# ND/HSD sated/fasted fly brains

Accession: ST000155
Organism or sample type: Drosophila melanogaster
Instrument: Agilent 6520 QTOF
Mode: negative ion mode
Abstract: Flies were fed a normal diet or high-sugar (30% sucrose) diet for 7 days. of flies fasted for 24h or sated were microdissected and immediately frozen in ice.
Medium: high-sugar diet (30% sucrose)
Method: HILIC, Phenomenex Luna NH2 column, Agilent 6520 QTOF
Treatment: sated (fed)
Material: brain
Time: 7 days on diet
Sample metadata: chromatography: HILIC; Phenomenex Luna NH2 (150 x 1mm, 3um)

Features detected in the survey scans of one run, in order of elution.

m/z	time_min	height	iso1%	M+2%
380.084	5.85	1.9e3	-	-
210.921	5.85	1.5e3	-	-
270.880	5.85	1.1e3	-	-
377.257	5.85	9.9e2	-	-
715.513	5.85	7.9e2	-	-
343.106	5.86	1.8e3	-	-
208.069	5.86	1.4e3	-	-
983.992	5.86	1.0e3	-	-
779.470	5.88	1.7e3	-	-
453.286	5.88	9.3e2	-	-
448.135	5.88	9.2e2	-	-
201.035	5.88	9.1e2	-	-
267.199	5.90	1.6e3	-	-
569.317	5.90	1.6e3	-	-
744.551	5.90	1.0e3	-	-
407.262	5.90	9.3e2	-	-
217.029	5.90	7.6e2	-	-
477.390	5.90	7.3e2	-	-
291.158	5.90	7.0e2	-	-
226.188	5.91	1.8e3	-	-
233.044	5.91	1.1e3	-	-
116.071	5.93	1.7e3	-	-
177.040	5.93	1.0e3	-	-
780.474	5.93	8.4e2	-	-
230.211	5.95	1.4e3	-	-
399.065	5.95	1.1e3	-	-
361.142	5.95	8.1e2	-	-
161.043	5.96	1.1e3	-	-
176.925	5.96	8.1e2	-	-
326.183	5.96	7.2e2	-	-
208.934	5.98	2.4e3	-	-
286.910	5.98	1.1e3	-	-
730.567	5.98	8.8e2	-	-
404.107	5.98	7.7e2	-	-
233.926	5.98	7.2e2	-	-
789.247	5.98	6.9e2	-	-
258.920	6.00	1.4e3	-	-
385.072	6.00	8.6e2	-	-
235.177	6.00	8.6e2	-	-
421.042	6.00	8.4e2	-	-
233.920	6.00	7.9e2	-	-
310.208	6.00	7.5e2	-	-
741.525	6.01	1.2e3	-	-
215.033	6.03	1.8e3	-	-
349.201	6.03	9.2e2	-	-
286.912	6.05	1.0e3	-	-
176.982	6.06	1.2e3	-	-
275.166	6.06	9.7e2	-	-
214.190	6.06	7.6e2	-	-
509.282	6.08	9.0e2	-	-
176.929	6.08	8.0e2	-	-
201.035	6.11	8.7e2	-	-
621.099	6.13	6.9e2	-	-
717.524	6.16	8.4e2	-	-
247.045	6.20	2.0e3	-	-
249.031	6.21	1.3e3	-	-
177.041	6.21	8.7e2	-	-
193.053	6.23	1.2e3	-	-
156.948	6.23	9.4e2	-	-
404.106	6.23	7.7e2	-	-
285.044	6.23	7.7e2	-	-
743.540	6.25	1.5e3	-	-
282.083	6.25	1.2e3	-	-
249.028	6.26	1.2e3	-	-
261.058	6.26	1.1e3	-	-
176.984	6.26	1.1e3	-	-
456.172	6.28	8.5e2	-	-
263.125	6.28	7.4e2	-	-
355.150	6.30	8.8e2	-	-
380.088	6.31	1.1e3	-	-
233.044	6.31	9.8e2	-	-
730.568	6.31	7.8e2	-	-
299.256	6.33	1.3e3	-	-
507.272	6.33	1.2e3	-	-
115.068	6.33	1.1e3	-	-
269.217	6.33	8.1e2	-	-
203.082	6.36	2.6e3	-	-
299.200	6.36	1.3e3	27	-
549.092	6.36	7.7e2	-	-
177.039	6.38	8.7e2	-	-
509.217	6.38	8.1e2	-	-
380.082	6.40	1.1e3	-	-
344.263	6.41	1.3e3	-	-
311.163	6.41	1.1e3	-	-
355.152	6.41	9.5e2	-	-
399.069	6.41	8.8e2	-	-
164.071	6.43	2.6e3	19	-
880.022	6.43	2.0e3	-	-
270.878	6.43	7.5e2	-	-
325.182	6.45	9.9e2	-	-
193.057	6.46	8.8e2	-	-
311.126	6.50	8.1e2	-	-
687.542	6.51	1.1e3	-	-
958.971	6.51	1.0e3	-	-
239.074	6.51	7.5e2	-	-
299.198	6.53	1.2e3	-	-
210.919	6.53	1.1e3	-	-
156.944	6.56	7.4e2	-	-
249.028	6.58	1.3e3	-	-
284.268	6.60	7.6e2	-	-
263.129	6.63	8.8e2	-	-
241.219	6.63	6.8e2	-	-
261.055	6.66	1.1e3	-	-
138.018	6.70	1.1e3	-	-
481.258	6.70	1.0e3	-	-
233.045	6.70	9.2e2	-	-
456.170	6.70	8.2e2	-	-
241.215	6.71	7.5e2	-	-
549.090	6.73	1.1e3	-	-
355.146	6.73	9.4e2	-	-
270.879	6.75	1.2e3	-	-
1015.984	6.75	1.1e3	-	-
716.523	6.75	1.1e3	-	-
256.236	6.75	1.1e3	-	-
261.057	6.75	1.0e3	-	-
727.544	6.75	8.7e2	-	-
299.151	6.76	7.6e2	-	-
197.151	6.76	6.9e2	-	-
472.114	6.78	2.1e3	-	-
156.947	6.78	7.8e2	-	-
235.180	6.78	7.4e2	-	-
325.186	6.80	8.2e2	-	-
691.976	6.83	1.1e3	-	-
983.997	6.83	1.1e3	-	-
473.114	6.83	1.0e3	-	-
355.152	6.83	8.3e2	-	-
509.219	6.85	1.2e3	-	-
380.086	6.85	1.2e3	-	-
293.181	6.85	1.0e3	-	-
129.092	6.85	8.8e2	-	-
243.047	6.85	8.6e2	-	-
640.266	6.88	1.9e3	33	-
343.115	6.88	1.1e3	-	-
285.048	6.88	7.9e2	-	-
263.127	6.88	7.5e2	-	-
1002.918	6.91	1.3e3	-	-
415.116	6.95	7.2e2	-	-
281.249	6.96	1.1e3	-	-
339.228	6.96	7.6e2	-	-
210.919	6.98	1.6e3	-	-
716.516	6.98	1.1e3	-	-
380.084	6.98	9.6e2	-	-
743.541	7.01	1.3e3	-	-
433.332	7.01	1.3e3	-	-
983.987	7.01	1.0e3	-	-
115.073	7.05	1.3e3	-	-
177.039	7.05	9.5e2	-	-
176.929	7.08	9.1e2	-	-
210.923	7.11	1.7e3	-	-
258.921	7.11	1.5e3	-	-
156.946	7.11	1.2e3	-	-
288.908	7.11	9.6e2	-	-
254.958	7.11	8.4e2	-	-
148.043	7.13	2.0e3	-	-
293.178	7.13	1.1e3	-	-
134.972	7.13	8.0e2	-	-
265.144	7.13	7.4e2	-	-
280.263	7.13	7.1e2	-	-
243.049	7.13	7.1e2	-	-
185.153	7.15	2.0e3	-	-
233.043	7.15	1.0e3	-	-
177.041	7.16	7.0e2	-	-
234.920	7.18	8.0e2	-	-
325.182	7.21	8.2e2	-	-
192.902	7.23	1.0e3	-	-
120.038	7.23	6.9e2	-	-
336.896	7.25	1.4e3	-	-
270.880	7.25	1.1e3	-	-
744.547	7.26	7.7e2	-	-
857.519	7.26	7.1e2	-	-
293.175	7.28	1.3e3	-	-
249.028	7.31	1.5e3	-	-
336.899	7.33	1.1e3	-	-
235.181	7.36	8.0e2	-	-
741.531	7.43	8.6e2	-	-
1030.020	7.46	7.6e2	-	-
212.076	7.55	6.8e2	-	-
313.180	7.60	7.8e2	-	-
234.923	7.60	7.0e2	-	-
285.044	7.61	8.8e2	-	-
134.006	7.63	7.1e2	-	-
215.960	7.63	6.8e2	-	-
261.061	7.65	7.0e2	-	-
176.045	7.66	1.9e3	-	-
176.982	7.66	1.4e3	-	-
119.976	7.66	1.0e3	-	-
363.089	7.66	9.6e2	-	-
254.903	7.66	8.7e2	-	-
116.962	7.68	2.6e3	-	-
283.264	7.68	2.3e3	-	-
270.880	7.68	1.3e3	-	-
983.997	7.68	1.0e3	-	-
293.178	7.68	9.8e2	-	-
192.902	7.68	9.7e2	-	-
176.927	7.68	9.3e2	-	-
254.906	7.68	7.8e2	-	-
249.031	7.70	1.6e3	-	-
115.075	7.70	1.1e3	-	-
121.030	7.70	9.1e2	-	-
738.507	7.70	8.0e2	-	-
